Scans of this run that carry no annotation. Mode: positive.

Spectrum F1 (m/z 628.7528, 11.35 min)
628.757 / 100.0
626.400 / 9.2
625.388 / 5.8
625.304 / 7.3
613.083 / 6.8
612.742 / 8.6

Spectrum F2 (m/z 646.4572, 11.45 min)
633.091 / 43.0
621.416 / 77.1
563.384 / 100.0
505.337 / 72.2
496.332 / 52.0
467.812 / 73.1
467.308 / 64.6
447.288 / 35.0
438.290 / 70.4
409.269 / 57.4
389.251 / 65.5
380.249 / 53.4
371.243 / 41.3
342.220 / 38.6
233.176 / 37.2
175.133 / 43.5

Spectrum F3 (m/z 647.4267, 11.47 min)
647.423 / 100.0
632.746 / 3.7
632.421 / 7.9
632.081 / 3.7
622.423 / 2.7
621.422 / 5.2
563.377 / 3.4
554.874 / 2.6
554.371 / 2.6
525.862 / 3.1
510.319 / 3.1
505.339 / 4.6
496.331 / 4.2
467.818 / 3.7
467.307 / 3.3
447.296 / 6.9
438.792 / 3.0
417.248 / 3.4
409.264 / 3.4
389.260 / 2.6
380.759 / 2.7
380.247 / 5.3
351.219 / 2.8
162.054 / 2.4
117.092 / 3.8

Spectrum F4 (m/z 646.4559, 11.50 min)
643.597 / 26.9
632.755 / 29.3
632.419 / 69.0
632.088 / 100.0
621.418 / 72.4
583.904 / 25.6
525.351 / 61.3
505.333 / 59.3
496.329 / 66.7
467.809 / 33.7
447.294 / 72.4
438.295 / 31.6
423.768 / 31.3
400.257 / 26.6
394.255 / 31.0
389.256 / 62.3
351.233 / 25.6
157.124 / 27.3

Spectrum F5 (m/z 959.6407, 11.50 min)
959.643 / 100.0
957.671 / 1.5
957.164 / 2.5
940.636 / 1.2
881.578 / 1.4
853.607 / 1.2
824.538 / 1.3
823.550 / 2.0
765.493 / 2.5
707.452 / 1.2
649.417 / 2.3
591.370 / 1.4
475.288 / 2.6
417.251 / 1.6
177.117 / 1.4
175.137 / 1.3
117.092 / 2.1

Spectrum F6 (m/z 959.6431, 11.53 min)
959.638 / 100.0
957.666 / 2.0
940.632 / 2.0
873.576 / 1.8
766.512 / 2.4
765.500 / 3.1
707.459 / 4.5
650.422 / 1.8
649.413 / 2.4
591.371 / 2.5
533.329 / 2.7
475.283 / 3.2
117.090 / 2.5
87.044 / 2.4

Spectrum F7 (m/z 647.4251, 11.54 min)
647.425 / 100.0
645.511 / 3.1
632.762 / 4.1
632.082 / 5.8
563.376 / 5.8
525.855 / 2.7
505.338 / 3.8
475.284 / 3.1
467.802 / 2.6
452.289 / 3.3
447.298 / 4.1
438.292 / 4.7
389.249 / 4.6
117.090 / 3.1

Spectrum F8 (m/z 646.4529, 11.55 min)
632.760 / 96.0
632.419 / 100.0
632.095 / 97.4
621.415 / 56.6
617.904 / 56.6
591.373 / 50.6
447.295 / 52.0
380.247 / 66.5
371.242 / 56.6
273.183 / 50.6
135.003 / 61.9

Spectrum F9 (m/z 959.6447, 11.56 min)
959.641 / 100.0
957.669 / 3.5
824.538 / 3.5
765.493 / 5.6
707.453 / 3.5
591.384 / 4.7
417.232 / 3.1

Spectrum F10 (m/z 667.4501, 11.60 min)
667.789 / 100.0
667.718 / 6.4
667.451 / 92.5
667.294 / 4.1
667.112 / 57.4
666.773 / 42.9

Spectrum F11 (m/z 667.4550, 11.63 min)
667.454 / 100.0
652.114 / 2.5
651.764 / 2.4
646.925 / 3.0
447.293 / 2.3
438.293 / 2.2
409.269 / 3.0
389.257 / 2.9
176.069 / 3.0

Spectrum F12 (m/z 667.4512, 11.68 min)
667.452 / 100.0
665.443 / 0.8
652.098 / 1.4
651.770 / 3.5
651.430 / 2.2
621.412 / 0.9
583.388 / 0.8
568.366 / 0.7
505.324 / 1.0
496.828 / 1.0
481.309 / 1.2
467.320 / 0.7
447.295 / 0.8
438.288 / 1.3
423.276 / 0.8
394.243 / 1.1
380.254 / 0.8
175.134 / 0.7
135.004 / 0.8
117.094 / 0.8

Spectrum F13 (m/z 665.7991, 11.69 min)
652.105 / 68.8
651.775 / 100.0
651.444 / 66.3
649.433 / 47.3
621.422 / 31.2
568.371 / 31.2
539.352 / 38.4
534.337 / 28.0
533.330 / 32.3
516.348 / 31.9
496.322 / 37.6
475.289 / 34.1
467.311 / 38.0
452.288 / 59.5
447.303 / 46.6
438.292 / 47.3
409.262 / 41.9
389.252 / 35.8
371.234 / 31.9
186.132 / 41.2
157.101 / 29.0
136.061 / 31.9
135.007 / 40.9
117.090 / 31.5
99.077 / 31.9

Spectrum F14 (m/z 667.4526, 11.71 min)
667.451 / 100.0
665.529 / 1.1
664.458 / 0.8
652.102 / 2.6
651.768 / 3.1
651.429 / 2.1
649.416 / 0.8
621.414 / 1.0
591.374 / 1.0
563.378 / 0.9
554.870 / 0.8
533.334 / 1.1
525.355 / 0.8
505.341 / 1.0
496.341 / 1.2
481.309 / 0.8
475.291 / 1.2
467.807 / 1.0
467.307 / 1.0
438.787 / 1.0
438.282 / 1.2
409.262 / 1.1
394.236 / 0.9
313.202 / 0.8
135.002 / 1.2

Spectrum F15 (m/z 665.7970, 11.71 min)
652.438 / 52.1
652.105 / 47.2
651.761 / 63.9
651.442 / 100.0
621.418 / 31.3
533.331 / 56.0
505.331 / 30.0
496.308 / 36.2
476.294 / 25.7
475.287 / 57.0
467.819 / 26.7
467.307 / 25.7
452.286 / 43.3
447.293 / 64.2
438.285 / 29.6
409.769 / 35.8
409.271 / 33.9
389.255 / 30.9
380.237 / 40.1
365.217 / 28.7
136.060 / 28.3
135.002 / 49.2
117.095 / 27.4
99.079 / 28.7

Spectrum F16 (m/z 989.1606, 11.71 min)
989.166 / 100.0
987.180 / 2.0
986.198 / 2.7
902.097 / 2.2
707.455 / 3.4
649.423 / 4.0
591.368 / 2.1
533.325 / 2.4
200.123 / 2.0

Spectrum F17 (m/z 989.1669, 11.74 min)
989.163 / 100.0
986.698 / 3.4
591.377 / 2.9
176.063 / 2.8
87.046 / 3.3

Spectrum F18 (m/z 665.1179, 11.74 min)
661.443 / 23.7
652.096 / 29.2
651.772 / 100.0
651.436 / 57.3
649.410 / 22.1
621.418 / 25.4
612.756 / 18.7
563.385 / 24.2
554.378 / 18.5
496.340 / 23.0
481.300 / 23.3
475.285 / 36.0
467.308 / 29.7
452.786 / 19.7
452.278 / 19.7
447.297 / 31.2
438.788 / 27.8
438.291 / 61.1
409.265 / 37.6
389.250 / 23.5
380.252 / 23.5
313.199 / 19.7
186.128 / 26.4
175.133 / 20.9

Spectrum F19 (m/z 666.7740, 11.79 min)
666.773 / 100.0
664.451 / 4.1
652.437 / 4.0
652.102 / 6.7
651.771 / 10.1
651.442 / 5.5
563.368 / 4.8
505.334 / 5.8
496.334 / 5.9
495.264 / 8.2
481.319 / 3.8
468.303 / 3.7
467.810 / 6.4
467.308 / 8.0
447.296 / 9.0
438.786 / 4.7
438.283 / 8.3
409.274 / 3.7
389.251 / 5.2
380.748 / 3.9
380.250 / 6.1
371.245 / 6.5
117.091 / 4.0

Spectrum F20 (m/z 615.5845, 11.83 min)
615.582 / 100.0
613.362 / 1.5
612.391 / 1.8
176.065 / 1.7
135.006 / 1.6

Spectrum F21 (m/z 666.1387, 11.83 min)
664.453 / 11.0
663.464 / 23.7
663.414 / 7.2
651.437 / 10.3
609.390 / 8.0
608.391 / 17.2
607.395 / 40.3
553.334 / 7.2
552.336 / 30.6
551.333 / 70.8
496.269 / 54.8
495.270 / 100.0
447.293 / 7.6
440.209 / 10.1
439.202 / 26.0
409.771 / 7.6
409.267 / 11.5
389.257 / 10.2
383.136 / 8.5
380.245 / 6.9
363.175 / 7.3
313.206 / 7.5
134.999 / 7.6

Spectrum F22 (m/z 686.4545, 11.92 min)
686.453 / 100.0
683.434 / 2.9
672.128 / 1.2
671.789 / 2.2
671.452 / 4.1
671.124 / 3.3
670.781 / 3.9
591.377 / 1.4
539.847 / 2.0
533.331 / 2.2
481.305 / 1.7
475.287 / 2.2
467.825 / 1.2
452.283 / 1.4
417.238 / 1.5
409.267 / 1.2
394.248 / 3.0
359.208 / 1.4
341.196 / 1.5
176.066 / 1.5
135.004 / 1.2

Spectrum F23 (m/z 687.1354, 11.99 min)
687.135 / 100.0
685.436 / 8.6
685.343 / 1.2
683.950 / 1.1
679.464 / 1.4
671.455 / 1.7
671.115 / 2.5
670.786 / 1.2
621.421 / 1.0
612.408 / 1.1
591.374 / 1.0
563.371 / 0.9
560.527 / 1.0
559.515 / 2.5
533.329 / 1.0
525.357 / 1.4
510.336 / 1.7
496.325 / 1.8
475.292 / 1.8
467.312 / 1.2
452.290 / 0.9
447.296 / 1.1
438.286 / 1.2
409.274 / 1.3
380.248 / 1.1
132.989 / 0.8
87.044 / 1.1

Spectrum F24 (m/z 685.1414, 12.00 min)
683.441 / 100.0
671.457 / 50.8
671.117 / 87.2
670.785 / 73.3
559.526 / 77.9
554.366 / 39.0
475.293 / 59.0
467.311 / 45.6
452.294 / 42.6
447.296 / 41.5
409.269 / 64.6
351.224 / 40.0
176.062 / 52.8
135.006 / 74.8
117.089 / 57.9

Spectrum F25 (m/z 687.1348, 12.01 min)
687.136 / 100.0
685.438 / 8.2
684.450 / 1.0
679.458 / 1.3
671.448 / 1.3
671.115 / 2.2
670.789 / 2.6
563.380 / 1.2
559.518 / 1.1
554.377 / 0.8
533.331 / 0.9
525.349 / 1.0
467.815 / 0.8
452.287 / 1.7
447.298 / 1.3
445.272 / 0.8
438.288 / 1.1
409.276 / 1.4
215.138 / 0.8
186.126 / 1.2
117.091 / 0.9

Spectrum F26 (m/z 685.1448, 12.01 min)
683.440 / 79.6
683.396 / 54.8
679.467 / 85.6
671.452 / 55.2
671.112 / 91.6
670.786 / 70.2
525.354 / 67.7
510.322 / 39.8
505.342 / 56.2
467.306 / 43.3
452.286 / 38.8
438.292 / 100.0
409.258 / 55.2
389.256 / 50.8
380.242 / 48.3

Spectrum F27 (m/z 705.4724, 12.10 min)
705.471 / 100.0
690.466 / 9.7
687.471 / 6.7
687.135 / 19.2
686.802 / 15.5
669.427 / 6.9
135.005 / 6.7

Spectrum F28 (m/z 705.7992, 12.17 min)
705.801 / 100.0
690.802 / 4.4
690.473 / 4.5
690.125 / 2.7
687.481 / 2.9
687.133 / 2.0
686.800 / 2.4
539.351 / 2.1
510.333 / 2.1
481.303 / 1.9
475.292 / 3.1
453.289 / 2.0
452.780 / 2.0
452.285 / 2.2
423.263 / 1.8
394.243 / 3.2
135.003 / 2.8

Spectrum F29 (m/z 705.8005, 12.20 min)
705.800 / 100.0
691.128 / 3.3
690.798 / 2.8
690.472 / 6.7
690.128 / 2.8
687.132 / 2.3
686.798 / 2.9
539.353 / 1.6
510.325 / 1.7
481.306 / 1.9
475.290 / 2.2
423.267 / 2.1
417.250 / 1.6
394.240 / 2.1
365.216 / 1.7
200.123 / 2.0
135.002 / 2.6

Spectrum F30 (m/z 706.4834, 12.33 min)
706.483 / 100.0
690.129 / 1.4
680.460 / 1.3
496.333 / 1.9

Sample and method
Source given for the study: food metagenome
MS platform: maXis
Study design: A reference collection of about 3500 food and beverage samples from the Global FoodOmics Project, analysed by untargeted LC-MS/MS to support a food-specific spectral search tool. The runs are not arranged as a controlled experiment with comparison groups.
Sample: material: food and beverage; extract: ethanol; method: C18 RP-UHPLC, Bruker maXis Impact Q-TOF, positive mode LC-MS/MS
Data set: Global Foodomics dataset 3500
Accession: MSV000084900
